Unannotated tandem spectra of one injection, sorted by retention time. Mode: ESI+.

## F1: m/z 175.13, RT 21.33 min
strong (>30%): 133.0319 133.8464 143.0921 147.0669 157.0078
medium (5-30%): 103.0564 104.9465 114.9949 123.0897 129.9370 131.0349 144.8569 151.8328 157.9202

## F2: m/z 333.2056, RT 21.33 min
strong (>30%): 149.0387 150.0491 256.2674 274.1833 292.1442 293.3222 316.1138
medium (5-30%): 238.2428 257.3126 276.0386 278.9810 298.1405 299.1531 317.2143

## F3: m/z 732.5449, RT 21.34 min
strong (>30%): 715.2419
medium (5-30%): 233.2558 616.7021
weak (<5%): 387.1232 710.4561

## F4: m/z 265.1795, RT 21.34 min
strong (>30%): 134.8902 135.9340 184.9262 186.0415 192.0184 209.1754 210.0482 248.1454
medium (5-30%): 164.1940 190.9964 224.8351 238.1861 239.0856 243.0246

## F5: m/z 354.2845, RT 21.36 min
strong (>30%): 102.9289 103.9271 174.9507 175.9157 176.9542 337.8328
medium (5-30%): 105.0286 311.3003 314.8240 319.3211 338.8959
weak (<5%): 192.8324 243.1999 328.1028

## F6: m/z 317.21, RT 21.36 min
strong (>30%): 299.1842
medium (5-30%): 137.0284 154.9697 187.1737 203.2533 209.2512 215.0882 217.2663 239.1304 245.2701 261.1707 263.0371 281.2582 288.9054

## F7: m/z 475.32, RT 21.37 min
strong (>30%): 394.3002 428.8879 438.9975 457.5456
medium (5-30%): 196.8339 204.8262 223.0793 316.9681 355.4053 359.6603 392.2331 402.3881 430.3098 433.3115

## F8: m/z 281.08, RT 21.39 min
strong (>30%): 115.9801 207.9205 263.1195
medium (5-30%): 87.9575 199.1407 200.9878 210.0716 225.1760 235.2073 239.1582 240.0537 245.2447
weak (<5%): 202.1161 203.1187

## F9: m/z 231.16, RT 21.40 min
strong (>30%): 170.9873 188.9012 198.9980
medium (5-30%): 189.9412 203.1257 213.1258 214.0398 217.0973

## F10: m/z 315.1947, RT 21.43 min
strong (>30%): 297.1960
medium (5-30%): 185.1078 187.0778 197.0561 219.1218 223.0980 241.0934 243.1636 255.0181 259.0592 260.9166 269.2275 279.1902 282.9023

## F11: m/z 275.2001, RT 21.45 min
strong (>30%): 174.1659 234.8094 240.1334 258.1235
medium (5-30%): 134.1586 159.0774 160.0886 170.0450 170.9832 175.8441 198.2134 216.2461 230.1102 232.0882

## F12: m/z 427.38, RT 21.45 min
strong (>30%): 269.0073 287.1253
medium (5-30%): 128.9052 251.3141 301.1137 315.1279 367.2005 381.3757 384.0782 386.1557 391.6921 404.1474 409.3604 410.0809

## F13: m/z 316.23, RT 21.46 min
strong (>30%): 275.1837 298.2126
medium (5-30%): 135.0628 171.1691 183.2094 208.1825 215.1054 242.1216 260.2761 270.2288 273.1993 274.2604 280.0916 299.1798

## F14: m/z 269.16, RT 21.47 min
strong (>30%): 106.9456 251.1237
medium (5-30%): 133.1355 155.0510 157.0981 215.2506 219.1729 223.1974 227.0579 249.0313 252.0387
weak (<5%): 158.8284 208.9537 213.1415

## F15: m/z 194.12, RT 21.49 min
strong (>30%): 134.9319 152.9247 165.9894
medium (5-30%): 57.9240 100.0017 151.9007 176.0934 179.0950
weak (<5%): 106.9961 159.0621 170.8110

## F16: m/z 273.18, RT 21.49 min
strong (>30%): 227.9098 255.1870
medium (5-30%): 130.9507 159.1672 166.9819 170.9938 173.0758 185.1730 199.1640 203.0605 215.2090 227.1799 231.1684 241.1432

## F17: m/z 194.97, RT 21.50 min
strong (>30%): 134.9698 153.8563 166.0403 166.9359
medium (5-30%): 57.9418 138.0842 150.9582 152.9095 177.1670 179.0766
weak (<5%): 133.1743 136.1172 176.0547 178.0123

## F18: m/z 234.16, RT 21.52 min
strong (>30%): 163.1209 181.0309 198.1033
medium (5-30%): 95.0157 97.0852 106.1378 111.0025 121.0220 128.0156 192.0078 192.9368 206.0406 215.9780 217.0640

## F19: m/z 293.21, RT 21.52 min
strong (>30%): 275.1519
medium (5-30%): 101.1026 111.1183 121.0507 128.8540 164.9911 219.2022 220.2187 239.1700 247.1498 251.1486 251.9916 257.1118 265.1214

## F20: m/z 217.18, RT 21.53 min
strong (>30%): 175.9185 199.0153
medium (5-30%): 73.0117 81.0143 110.9128 127.1116 129.1197 157.1851 171.1626 172.9232 175.0816 185.0826 189.1362 203.1969

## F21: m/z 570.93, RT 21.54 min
strong (>30%): 316.9246
medium (5-30%): 434.2190 513.1389 525.2073 552.2399 553.0534
weak (<5%): 539.4339

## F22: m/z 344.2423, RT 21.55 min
strong (>30%): 143.1904 326.2434 327.2430
medium (5-30%): 206.2235 231.2282 237.0323 241.2947 266.1167 274.2563 284.1451 290.2333 300.1749 302.8098 308.1406

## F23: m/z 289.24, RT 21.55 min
strong (>30%): 203.1555 221.0713 271.1327
medium (5-30%): 158.9433 215.2144 233.2324 248.0105
weak (<5%): 144.9242 207.2421 243.0928 260.9620 265.2193 272.2415 275.1620

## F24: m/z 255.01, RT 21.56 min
strong (>30%): 87.8688 237.0950
medium (5-30%): 197.0146 211.1225 212.2490 213.1426 236.2426 240.1001
weak (<5%): 109.0340 195.1777 198.1365 201.0039

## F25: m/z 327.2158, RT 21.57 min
strong (>30%): 149.0847 295.0107 309.2643
medium (5-30%): 215.1568 220.9995 228.9247 251.2372 269.2514 271.2546 281.2255 282.2108 290.6932 291.2817 297.0244

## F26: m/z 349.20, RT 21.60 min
strong (>30%): 279.1616 331.1966
medium (5-30%): 149.1650 181.0396 225.1180 280.9225 289.2712 303.3062 305.1331 308.2036 313.1176 316.2731 317.0273 321.2407

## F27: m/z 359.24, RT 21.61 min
strong (>30%): 295.3294 341.2430
medium (5-30%): 151.0984 163.0817 262.2377 275.3113 283.9753 298.7922 313.3460 317.9817 331.2858 331.9235 340.4135 342.2128

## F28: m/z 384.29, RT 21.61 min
strong (>30%): 175.0442 336.7844
medium (5-30%): 152.1290 260.2838 321.0332 324.0167 325.3719 337.8040 339.1834 343.3077 356.0793 366.2907 367.1090 368.0697

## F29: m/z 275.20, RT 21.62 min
strong (>30%): 173.0660 215.2486 229.0908 233.1664 239.1347 257.1697
medium (5-30%): 104.9739 169.0389 175.1180 189.1246 201.0386 213.0930 229.8985 260.1301

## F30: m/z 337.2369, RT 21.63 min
strong (>30%): 319.2540
medium (5-30%): 320.1756

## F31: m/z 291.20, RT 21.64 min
strong (>30%): 201.2112 219.0804 237.2492 255.2120 273.1266
medium (5-30%): 157.0763 175.0869 181.2003 188.9782 197.1949 207.2549 209.0441 225.1063 249.8936

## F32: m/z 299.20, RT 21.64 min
strong (>30%): 253.1371 281.2826
medium (5-30%): 144.9639 185.0711 192.8546 196.9193 201.0628 207.0157 210.9536 225.2223 237.2812 239.0966 257.1202 263.2545

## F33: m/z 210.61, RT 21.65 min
strong (>30%): 81.0141 126.9241 149.1257 151.0317 151.9941 154.9098 168.0533 169.0535 170.0414 183.0930 185.1448 192.0349 193.1293 209.0625

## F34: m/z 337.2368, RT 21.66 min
strong (>30%): 319.2999 320.2277
medium (5-30%): 321.3885

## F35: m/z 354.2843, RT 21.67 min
strong (>30%): 102.9884 174.9626 176.1086 319.3290 337.2396
medium (5-30%): 104.1041 193.1841 273.1898 277.0188 291.1821 294.9482 313.9817 320.1814 345.8928

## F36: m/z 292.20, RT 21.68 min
strong (>30%): 219.1631
medium (5-30%): 184.0391 201.9843 210.1900 220.1551 238.0894 250.2052 250.9841 256.2225 274.2160
weak (<5%): 173.9717 176.1028 200.1973 200.9577

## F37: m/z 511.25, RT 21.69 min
strong (>30%): 267.0582 365.0958 382.9734 413.2148 453.2624 465.2274 475.3265 493.1956
medium (5-30%): 315.0732 323.0153 325.0485 429.3520 451.2538 469.3827

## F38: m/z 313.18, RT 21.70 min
strong (>30%): 267.1815 271.8917 295.1555
medium (5-30%): 145.0930 173.1557 193.1672 197.1348 200.9949 204.9970 225.8062 234.0802 249.2470 270.7975 281.0932

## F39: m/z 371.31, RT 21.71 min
strong (>30%): 128.9865 147.0787 259.0278 325.3564 335.2106 353.1571
medium (5-30%): 111.0514 215.1455 221.0831 240.8669 255.0090 326.1754 355.2342 371.3077

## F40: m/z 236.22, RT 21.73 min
strong (>30%): 219.0698
medium (5-30%): 179.1101 194.8165 215.2401 218.0801 224.1581
weak (<5%): 178.2172 219.9109

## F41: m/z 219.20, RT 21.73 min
strong (>30%): 88.9118 144.9855 163.1129
medium (5-30%): 107.0172 134.8900 173.1913 177.8644 182.9673 201.0678 203.1527
weak (<5%): 109.0396 112.9949 116.9454

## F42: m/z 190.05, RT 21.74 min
strong (>30%): 148.9317
medium (5-30%): 90.9794 107.1207 135.9780 145.0612 148.1186 168.9364 172.1505 173.1389 174.9725 177.1606 177.8752
weak (<5%): 147.1104 158.1292

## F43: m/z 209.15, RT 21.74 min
strong (>30%): 209.1463
medium (5-30%): 127.0503 181.0639 188.1243 191.0656 193.1213
weak (<5%): 109.1144 149.1899 149.9846 153.0713 164.1754 166.9849 168.0047 192.0617

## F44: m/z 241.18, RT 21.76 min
strong (>30%): 223.1422
medium (5-30%): 91.0556 140.9858 159.1061 171.1239 181.1189 191.1495 195.1710 200.0713 205.1042 209.1964 213.0720
weak (<5%): 111.0675 170.0116

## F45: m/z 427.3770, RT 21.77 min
strong (>30%): 411.3415
medium (5-30%): 130.0627 205.1879 239.0397 255.1457 270.1155 295.0095 303.0863 357.8655 378.2398 387.0765 410.5005 412.1382 413.2239

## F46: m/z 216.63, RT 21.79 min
strong (>30%): 174.9232 198.0245 199.1098
medium (5-30%): 129.9621 134.0676 156.0731 156.8092 158.9090 169.8336 174.0998 182.1504 185.1696 189.0036 199.9343

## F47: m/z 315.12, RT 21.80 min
strong (>30%): 149.0278 201.1623 241.1224 269.2022 273.2328 297.1247
medium (5-30%): 135.1685 185.1203 187.2009 213.0178 226.1750 255.1706 273.8467 279.3370

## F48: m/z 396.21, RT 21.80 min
strong (>30%): 284.1613 351.3528 354.9780 379.2318
medium (5-30%): 175.1292 178.0368 199.0638 227.0314 234.0162 239.0611 259.8451 312.0811 361.1115 369.1441

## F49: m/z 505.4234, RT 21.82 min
strong (>30%): 421.2619 469.2961 487.4189
medium (5-30%): 159.0672 291.3098 319.1669 343.4185 349.0737 361.1995 363.3724 387.3462 389.3308 403.4091 435.4299

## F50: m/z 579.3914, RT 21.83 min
strong (>30%): 544.1487 561.1406 562.2388
medium (5-30%): 291.1332 292.2411 296.9120 309.1143 521.3104 543.3118 570.8810
weak (<5%): 538.7018

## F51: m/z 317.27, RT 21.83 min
strong (>30%): 299.1070
medium (5-30%): 188.7742 263.1518 280.9666
weak (<5%): 175.2284 214.1022 242.8639 276.1721

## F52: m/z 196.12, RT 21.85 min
strong (>30%): 154.8023 158.8962 165.9309 167.8791
medium (5-30%): 69.0680 146.0318 150.0514 151.9393 154.0372 161.1895 167.0600 179.0889 187.0657 188.0342

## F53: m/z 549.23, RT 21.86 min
strong (>30%): 323.2808 531.1703
medium (5-30%): 213.1526 231.0662 305.1226 516.8751
weak (<5%): 307.2300 356.9904 385.3926 431.2350 514.4278 519.4326

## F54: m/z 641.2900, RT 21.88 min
strong (>30%): 523.9476 538.9323 557.9375 580.4175
medium (5-30%): 371.3776 373.9460 489.2346 549.4551 560.2424 564.2863 572.8906 584.9158 617.6669 622.5928

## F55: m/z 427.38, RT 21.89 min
strong (>30%): 268.8678
medium (5-30%): 128.9051 287.1328 390.9921 409.2321
weak (<5%): 146.9627 251.1363 367.2816 392.4709 410.2122

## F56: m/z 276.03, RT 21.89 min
strong (>30%): 234.2165 234.8764 258.1591
medium (5-30%): 135.1205 169.9584 215.1172 216.1840 217.1952 219.1617 229.1947 230.2077 231.0545 247.2775 257.1349

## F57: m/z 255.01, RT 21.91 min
strong (>30%): 87.8848 237.2413
medium (5-30%): 130.1063 149.1938 197.0573 197.9737 198.9951 211.2186 212.1028 213.1844 219.1537 235.9232 237.9830 245.2814

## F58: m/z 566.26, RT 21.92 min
strong (>30%): 323.0955 531.1402 548.3430 549.0779
medium (5-30%): 171.1713 198.9902 213.2224 297.9591 322.3297 427.8875 473.6693 556.6208 557.3643
weak (<5%): 487.5335

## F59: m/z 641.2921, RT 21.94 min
strong (>30%): 370.9644 431.9928 472.3661 584.5554 624.3178 633.1822
medium (5-30%): 286.3459 414.3678 480.2870 516.5718 528.9960 560.2128 579.4895 607.0291

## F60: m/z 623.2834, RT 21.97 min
strong (>30%): 207.1872 281.0952 307.2893 369.3091 434.6750 469.0455 486.6626 489.0651 513.4849 530.9062 578.7304 604.4575 605.2300
medium (5-30%): 346.2215

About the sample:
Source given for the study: sea water
Instrument: TSQ Vantage (Thermo Scientific)
Material: surface seawater
Method: reverse phase LC, TSQ Vantage SRM, ESI
Setting: coastal bay, surface water
Study: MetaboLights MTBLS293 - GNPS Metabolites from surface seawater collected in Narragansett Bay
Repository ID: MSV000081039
